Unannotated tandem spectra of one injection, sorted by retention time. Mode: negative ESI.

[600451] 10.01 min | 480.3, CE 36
255.2 100
256.2 22
168.0 9
283.3 8
224.1 8
153.0 5
140.0 4
297.2 3
242.1 3
284.3 3
253.0 2
447.3 2

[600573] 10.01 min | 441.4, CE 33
441.4 100
281.2 90
160.8 24
141.1 22
282.2 16
171.1 13
297.2 12
139.1 7
237.0 5
267.3 5
191.8 4
127.1 4
117.0 4
185.1 4
155.1 4
401.3 4
385.0 4
329.0 4
173.1 4
285.0 4
244.2 3
193.0 3
379.3 3
245.2 3
162.8 3
441.3 3
263.2 3
171.1 3
185.1 3
282.2 3
268.3 3
423.4 3
298.2 3
221.7 3
111.1 3
166.1 2

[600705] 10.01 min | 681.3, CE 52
447.1 100
355.2 74
653.3 73
355.0 63
285.1 49
303.0 48
355.0 46
385.2 45
346.0 38
335.0 36
263.0 31
297.2 31
141.1 30
285.1 29
323.0 29
360.0 28
448.1 27
169.0 27
351.0 25
363.0 25
114.9 25
508.0 24
427.9 23
179.0 23
352.0 22
345.0 22
418.1 21
347.0 20
265.0 20
397.0 20
286.1 20
315.0 19
149.0 18
130.9 18
215.0 18
289.0 18

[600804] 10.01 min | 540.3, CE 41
255.2 100
256.2 21
316.3 15
315.2 12
224.1 10
298.2 7
153.0 6
297.2 3
523.4 3
257.2 3
141.1 3
492.3 2
540.4 2
168.0 2
224.0 2

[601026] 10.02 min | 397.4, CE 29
397.4 100
339.2 9
397.2 4
340.2 3
301.0 3
312.0 3
165.1 3
141.1 3
339.2 3
339.0 2
267.2 2
203.0 2
127.1 2
183.0 2
321.0 2
289.0 2
379.4 2
319.0 1
179.3 1
363.2 1
284.2 1
243.0 1
397.2 1
313.0 1
265.0 1
101.0 1
219.3 1
331.0 1
249.0 1
199.0 1
397.7 1
226.1 1
315.8 1
129.0 1
365.0 1
335.3 1

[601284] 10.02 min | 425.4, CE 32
407.3 100
363.4 42
425.4 32
408.3 26
364.4 16
297.2 12
127.1 10
425.3 10
409.4 7
425.3 7
155.1 7
131.0 6
363.3 6
295.2 5
369.2 5
369.3 5
129.1 4
206.2 4
186.7 4
223.0 4
364.3 4
281.0 4
381.4 4
295.0 4
314.2 4
410.3 4
164.1 4
282.2 4
125.1 3
141.1 3
365.4 3
370.3 3
186.1 3
316.2 3
113.0 3
279.2 3

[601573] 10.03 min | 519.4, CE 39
297.3 100
162.8 77
501.4 75
519.4 54
283.3 44
160.8 36
281.2 34
502.4 28
501.4 24
181.1 22
503.4 21
279.2 19
457.4 19
403.3 18
483.4 18
125.1 17
127.1 16
504.4 16
298.3 16
297.2 16
113.1 15
475.4 15
168.0 15
460.4 15
519.3 15
224.1 15
207.2 14
459.4 14
459.4 14
171.1 13
389.3 12
153.0 12
109.1 12
195.1 12
225.8 11
153.0 11

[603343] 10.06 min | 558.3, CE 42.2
283.3 100
284.3 20
224.1 8
153.0 6
168.0 3
281.2 2

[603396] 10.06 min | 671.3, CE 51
439.0 100
413.0 88
131.0 84
636.3 70
377.2 69
637.3 53
367.2 49
383.0 47
377.0 35
636.2 32
361.0 32
585.4 30
234.0 28
391.0 24
265.0 24
638.3 23
196.0 22
438.9 16
635.3 15
452.0 15
410.0 12

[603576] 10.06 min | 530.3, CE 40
255.2 100
256.2 19
224.1 12
168.0 3
257.2 2
153.0 2

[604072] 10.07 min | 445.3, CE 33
162.8 100
403.4 100
164.8 55
405.4 48
431.3 40
401.3 36
404.3 32
429.3 30
405.3 27
402.3 23
401.3 23
279.2 22
427.3 19
430.3 19
122.8 19
124.1 19
317.2 17
160.8 16
280.2 15
223.2 14
445.3 14
109.1 14
139.9 13
183.0 13
241.0 13
274.3 13
281.2 13
411.4 13
385.3 12
315.0 11
300.0 11
303.0 11
246.2 11
331.3 11
350.0 11
252.2 10

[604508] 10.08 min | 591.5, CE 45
309.3 100
575.5 97
279.2 73
573.4 70
201.1 68
576.5 60
591.5 57
171.1 57
277.2 56
295.2 55
574.4 50
211.1 46
557.4 46
371.3 38
297.2 33
389.3 32
293.2 32
313.2 29
280.2 27
125.1 26
555.4 26
195.1 25
316.2 24
513.5 24
155.1 22
556.4 21
306.2 18
401.3 18
141.1 18
558.4 18
172.1 18
111.1 18
573.4 16
512.4 16
139.1 15
421.4 15

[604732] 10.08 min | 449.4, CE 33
405.4 100
431.3 82
449.4 51
387.4 48
406.4 42
405.3 37
433.4 33
255.2 27
434.4 18
281.2 14
291.0 13
227.2 13
413.3 12
189.2 12
407.4 12
195.1 12
256.2 11
388.3 11
388.4 10
435.4 10
432.4 9
434.3 9
414.3 9
155.1 9
170.1 9
309.2 9
181.1 9
283.3 8
167.1 8
257.0 8
372.9 8
207.2 8
390.3 8
274.2 8
125.1 7
251.2 7

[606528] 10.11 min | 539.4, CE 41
255.2 100
315.2 67
256.2 14
297.2 11
316.2 10
224.1 9
279.2 8
298.2 6
539.4 5
171.1 5
127.1 4
313.2 4
521.4 4
168.0 4
141.1 4
179.2 3
335.3 3
224.0 3
135.9 3
314.2 3
223.2 3
171.1 3
111.7 3
259.2 2
180.2 2
241.2 2
281.2 2
495.4 2
197.2 2

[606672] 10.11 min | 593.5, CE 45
171.1 100
575.5 97
557.4 90
297.2 83
315.2 68
593.5 67
201.1 59
309.3 59
279.2 55
311.3 47
127.1 42
576.5 40
153.0 38
277.2 37
281.2 36
577.5 27
125.1 26
559.5 26
295.2 26
558.4 24
296.2 24
313.2 24
578.5 21
371.3 20
513.4 20
298.2 20
249.2 19
415.3 19
139.1 19
278.2 18
309.2 18
305.2 16
201.1 15
141.1 14
282.2 14
111.1 14

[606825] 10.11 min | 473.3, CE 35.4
473.3 100
205.2 13
457.2 4
206.2 2
205.1 2
473.4 2
457.4 2
113.0 2
279.2 1
457.2 1
458.2 1
267.1 1
387.0 1
268.1 1
413.4 1
128.1 1
441.4 1
277.2 1
439.4 1
114.0 1
456.3 1
269.1 1
265.2 1
458.4 1
455.3 1
449.1 1
473.4 1
309.0 1
320.0 1
280.2 1
437.3 1
429.3 1
315.0 1
297.3 1
411.3 1
207.1 1

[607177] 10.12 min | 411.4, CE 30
411.4 100
393.3 6
394.3 5
353.0 4
141.1 3
297.2 3
185.0 3
137.0 3
153.0 2
269.0 2
409.4 2
365.4 2
268.3 2
395.0 2
277.0 2
170.1 2
279.2 2
205.0 2
127.1 2
350.3 2
143.1 2
391.0 2
335.0 2
350.3 1
265.0 1
367.2 1
394.3 1
394.4 1
289.0 1
265.0 1
251.2 1
411.6 1
245.0 1
322.0 1
331.0 1
279.2 1

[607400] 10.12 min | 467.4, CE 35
449.4 100
187.1 50
141.1 48
467.4 35
423.4 32
451.4 27
160.8 25
450.4 25
423.4 24
197.1 24
279.2 22
281.2 22
337.3 21
169.1 19
424.4 17
223.2 17
215.2 17
169.2 16
251.2 16
170.2 14
271.2 13
191.0 13
137.0 12
406.4 12
299.3 11
269.2 11
421.3 11
405.4 11
157.1 11
405.4 10
317.0 10
289.2 10
431.3 10
124.0 10
431.3 10
297.2 10

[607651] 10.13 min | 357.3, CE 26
357.3 100
251.0 62
273.0 55
281.0 51
129.0 49
181.0 49
135.1 48
175.0 45
291.0 44
341.0 42
193.0 41
291.0 41
238.0 39
301.0 38
269.0 37
357.4 36
161.1 35
125.0 35
189.2 34
343.0 32
243.0 31
237.2 29
279.2 29
208.0 28
210.2 28
269.0 26
253.0 26
293.0 25
175.0 24
149.1 23
317.0 22
155.6 20
297.1 20
195.8 20
167.0 19
290.2 19

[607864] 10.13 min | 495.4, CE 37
169.2 100
197.1 98
215.2 95
279.2 89
297.2 89
477.4 42
495.4 36
198.2 30
155.1 29
141.1 28
162.8 28
298.2 26
179.1 24
213.1 23
433.4 21
478.4 21
153.1 19
216.2 19
171.2 18
155.1 17
479.4 16
477.3 16
479.4 16
160.8 14
145.5 14
122.4 14
280.2 13
425.4 13
171.1 13
495.3 13
144.1 12
178.8 12
270.2 12
223.2 12
495.4 12
281.2 12

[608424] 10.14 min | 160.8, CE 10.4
160.8 100
115.0 29
118.0 20
123.0 12
160.8 6
145.0 5
106.0 5
117.0 3
116.7 2

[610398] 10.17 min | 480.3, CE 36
255.2 100
256.2 19
224.1 14
283.3 5
168.0 4
153.0 4
377.0 2
166.1 2

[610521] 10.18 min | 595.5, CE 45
279.2 100
315.2 75
297.2 69
577.5 60
313.2 57
595.5 55
311.3 55
171.1 49
281.2 35
316.3 30
559.5 29
578.5 28
295.2 20
280.2 20
298.2 20
141.1 16
168.0 15
282.2 15
315.2 15
559.4 15
314.2 15
153.0 15
560.5 13
283.3 13
224.1 12
515.5 12
423.4 12
156.1 12
125.1 11
312.3 11
169.1 10
359.3 10
579.5 10
405.4 9
317.2 9
267.2 8

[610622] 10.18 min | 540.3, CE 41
255.2 100
256.2 24
224.1 8
315.2 7
168.0 5
316.2 4
257.2 4
153.0 3
298.2 3
242.1 2

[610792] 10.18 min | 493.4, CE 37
297.2 100
197.1 77
169.2 65
215.2 62
279.2 52
271.2 36
477.4 31
449.4 30
225.2 28
269.2 27
450.4 26
493.4 26
475.4 26
298.2 24
198.2 22
213.1 20
269.2 20
478.4 18
168.0 16
253.2 16
433.4 15
141.1 15
281.2 15
179.1 15
280.2 15
295.2 14
226.2 13
171.1 13
143.1 13
251.2 13
476.4 13
349.3 13
293.2 12
113.1 12
157.1 11
277.2 11

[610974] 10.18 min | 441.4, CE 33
441.4 100
281.2 75
141.1 42
160.8 30
162.8 28
297.2 26
441.3 25
282.2 24
185.1 17
305.2 13
171.1 10
172.1 10
141.1 9
153.0 8
162.8 8
115.1 7
142.1 7
353.2 7
209.0 7
143.0 7
403.0 7
345.3 6
223.2 6
201.8 6
187.9 6
267.3 5
158.8 5
251.2 5
253.2 5
223.1 5
423.4 5
325.0 5
155.0 5
164.8 5
402.9 5
365.0 5

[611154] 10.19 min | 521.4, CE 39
503.4 100
297.3 74
521.4 61
405.3 58
459.4 50
347.3 37
113.1 37
153.0 35
391.3 33
127.1 32
298.2 31
279.2 30
504.4 30
283.3 30
160.8 29
377.3 27
485.4 27
478.4 27
505.4 27
297.2 27
405.4 26
521.3 26
271.2 26
237.2 24
392.3 23
365.3 23
462.4 23
127.9 22
477.4 21
223.2 21
162.8 21
164.8 21
477.4 20
241.2 20
486.4 20
462.4 19

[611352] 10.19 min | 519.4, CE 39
503.4 100
297.2 87
501.4 65
403.3 64
391.3 63
519.4 58
485.4 51
475.4 50
279.2 48
504.4 44
160.8 42
297.3 42
347.3 40
295.3 36
459.4 34
333.3 33
447.4 33
283.3 32
391.3 32
502.4 32
377.3 30
405.3 30
111.1 30
457.4 30
476.4 30
251.2 29
404.3 27
271.2 27
442.4 26
162.8 26
125.1 26
153.0 25
171.1 25
441.4 25
331.3 24
477.4 23

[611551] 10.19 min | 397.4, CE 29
397.4 100
397.3 18
397.2 12
397.2 11
341.0 9
340.2 9
335.3 7
191.0 7
254.2 6
379.3 6
321.0 5
265.2 5
183.0 5
339.0 5
380.3 4
233.0 4
217.0 4
216.9 4
310.0 4
249.0 4
171.1 4
379.0 4
255.0 4
207.0 4
381.0 3
247.1 3
277.0 3
339.2 3
397.1 3
360.0 3
279.9 3
211.0 3
311.3 3
282.2 3
189.0 3
156.4 3

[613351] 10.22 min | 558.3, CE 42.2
283.3 100
284.3 19
224.1 10
153.0 4
242.1 4
281.2 3

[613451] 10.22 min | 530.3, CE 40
255.2 100
256.2 22
224.1 8
168.0 3
153.0 3
257.2 2

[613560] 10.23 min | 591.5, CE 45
297.2 100
575.5 92
279.2 85
171.1 77
315.2 69
201.1 64
557.4 52
277.2 51
313.2 37
295.2 35
576.5 34
125.1 29
371.3 27
281.2 25
577.5 23
558.4 21
591.4 19
141.1 18
127.1 17
559.5 16
513.5 15
573.4 15
389.3 14
415.3 13
211.1 13
183.1 11
139.1 11
298.2 10
278.2 10
531.5 10
316.3 10
419.3 10
311.2 9
309.3 9
280.2 9
421.4 9

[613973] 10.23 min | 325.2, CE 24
325.2 100
183.0 39
184.0 11
183.0 3
185.0 3
325.1 3
214.0 2
151.0 2
226.0 2
226.1 2
212.1 2
227.1 2
119.0 2
269.0 2
253.1 2
221.0 1
118.0 1
184.0 1
261.2 1
221.9 1
150.1 1
325.4 1
244.0 1
239.0 1
195.0 1
170.0 1
212.0 1
307.0 1
269.0 1
149.1 1
305.0 1
211.0 1

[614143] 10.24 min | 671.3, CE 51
635.3 100
146.8 45
367.2 43
174.1 42
374.0 39
127.0 33
133.0 33
150.6 29
255.2 27
306.1 26
427.0 24
309.0 24
336.0 24
356.0 24
389.0 23
346.0 23
387.0 23
105.0 22
201.0 22
593.5 22
101.1 22
615.5 21
471.0 20
196.9 20
615.4 20
355.0 20
464.9 20
304.9 19
515.2 18
620.3 18
384.0 18
494.3 18
484.0 18
319.2 17
422.9 17
637.2 17

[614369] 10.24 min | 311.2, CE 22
311.2 100
183.0 62
184.0 10
197.0 4
149.1 4
149.1 3
198.0 3
245.0 3
159.0 3
185.0 3
225.0 3
295.0 3
273.0 3
311.0 2
198.0 2
184.0 2
293.0 2
117.0 2
241.9 2
264.9 2
124.0 2
179.0 2
212.0 2
140.1 2
181.0 2
251.0 2
239.1 2
240.0 1
197.0 1
291.0 1
203.0 1
269.0 1
196.0 1
150.0 1
170.0 1
168.0 1

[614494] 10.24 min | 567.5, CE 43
283.3 100
315.2 12
284.3 12
224.1 10
297.2 10
271.2 10
251.2 8
253.2 7
551.5 7
533.4 7
168.0 6
279.2 5
552.5 4
153.0 4
225.2 4
549.4 4
313.2 4
287.2 4
551.4 4
141.1 4
567.5 3
171.1 3
282.2 3
153.1 3
269.2 3
316.3 3
281.2 2
269.2 2
534.4 2
531.4 2

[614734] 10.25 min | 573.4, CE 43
171.1 100
157.1 94
557.4 94
279.2 90
539.4 89
573.4 85
403.3 77
555.4 65
181.1 65
277.2 61
537.4 48
297.3 48
556.4 43
195.1 41
457.4 41
295.2 39
416.4 37
496.5 36
185.1 36
417.4 35
413.3 35
293.2 34
235.2 32
113.1 31
559.5 31
162.8 30
297.2 30
127.1 27
351.3 27
196.1 26
401.4 26
183.1 26
167.1 26
511.4 25
495.4 25
153.0 25

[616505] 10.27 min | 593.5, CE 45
297.2 100
279.2 87
315.2 78
577.5 47
593.5 33
313.2 31
171.1 29
575.5 26
280.2 22
316.2 19
559.5 19
295.2 18
277.2 17
141.1 16
557.4 16
576.5 14
281.2 13
371.3 12
578.5 10
311.2 10
155.1 9
171.1 8
201.1 8
558.4 8
125.1 8
513.5 7
127.1 7
578.4 6
415.3 6
296.2 6
278.2 6
373.3 6
421.4 6
314.2 5
172.1 5
363.0 5

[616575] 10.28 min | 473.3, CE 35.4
473.3 100
205.2 10
458.3 3
457.2 3
279.2 2
206.2 1
443.2 1
457.2 1
413.4 1
267.1 1
251.1 1
164.8 1
168.1 1
281.2 1

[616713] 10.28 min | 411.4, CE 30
411.4 100
393.4 5
375.0 4
393.3 3
367.4 3
153.0 3
366.4 2
329.0 2
333.9 2
374.9 2
367.2 2
161.6 2
191.0 2
141.1 2
281.3 2
241.0 2
329.2 2
267.2 2
221.0 2
267.3 2
227.0 2
255.0 2
395.4 2
279.2 2
259.0 2
321.3 2
346.0 2
326.0 2
239.0 1
256.2 1
195.0 1
333.0 1
411.4 1
251.2 1
409.4 1
201.0 1

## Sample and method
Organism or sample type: Homo sapiens
MS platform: Agilent 6550 QTOF
Material: follicular fluid
Method: RPLC negative mode
Sample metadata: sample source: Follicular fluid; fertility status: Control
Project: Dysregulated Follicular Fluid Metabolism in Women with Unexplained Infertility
